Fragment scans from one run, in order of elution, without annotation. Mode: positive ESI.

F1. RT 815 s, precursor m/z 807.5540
strong (>30%): 807.558
weak (<5%): 233.173 277.078 303.198 313.166 495.330 522.472 638.439 754.687 767.468

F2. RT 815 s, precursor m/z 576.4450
strong (>30%): 105.001 345.215
medium (5-30%): 97.110 111.126 123.011 169.203 241.226 291.202 531.401 531.422

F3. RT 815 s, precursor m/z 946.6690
strong (>30%): 946.671
medium (5-30%): 175.130 179.115 318.220 647.417 647.444 741.560
weak (<5%): 440.318 512.245 854.583

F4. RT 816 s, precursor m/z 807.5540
strong (>30%): 807.559
weak (<5%): 291.219 297.254 477.326 496.329 550.319 592.375 637.420 666.468 741.493

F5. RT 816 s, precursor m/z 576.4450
strong (>30%): 104.995 105.002 345.210
medium (5-30%): 73.032 113.135 123.011 173.152 273.186 291.203 531.417

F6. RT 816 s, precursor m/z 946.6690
strong (>30%): 946.657
medium (5-30%): 83.088 151.115 313.187 635.143 647.436 647.465 675.031 891.580 897.549

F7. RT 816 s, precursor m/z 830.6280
strong (>30%): 125.094 143.106 143.115 171.143 313.228 313.242 355.067 455.346 830.622
medium (5-30%): 553.386

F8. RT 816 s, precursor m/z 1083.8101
strong (>30%): 553.397 554.386
medium (5-30%): 215.168 217.188 267.172 678.443 683.424 910.606 926.123 1083.802

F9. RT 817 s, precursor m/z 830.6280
strong (>30%): 125.095 143.105 171.140 281.048 295.233 355.067 455.346 830.616
medium (5-30%): 153.126 295.219

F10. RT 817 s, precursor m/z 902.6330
strong (>30%): 902.636
medium (5-30%): 137.102 175.098 177.135 236.150 603.406 603.429 621.426 801.036
weak (<5%): 517.185

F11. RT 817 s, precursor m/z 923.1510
strong (>30%): 233.189 824.841 923.151
medium (5-30%): 252.161 295.200 362.228 393.382 419.108 427.284 849.505

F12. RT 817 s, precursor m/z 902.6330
strong (>30%): 603.423 902.628
medium (5-30%): 603.396 604.405 604.424 775.550
weak (<5%): 254.133 299.184 429.289 620.437

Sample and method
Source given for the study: cover crops
Preparation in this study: Root exudates analyzed by UPLC coupled to Xevo G2-XS Q-TOF mass spectrometer in fast DDA mode.
Sample: material: root exudate
Title: CoverCrop RootExudates LCMS/MS DDA
Keywords: cover crops
MassIVE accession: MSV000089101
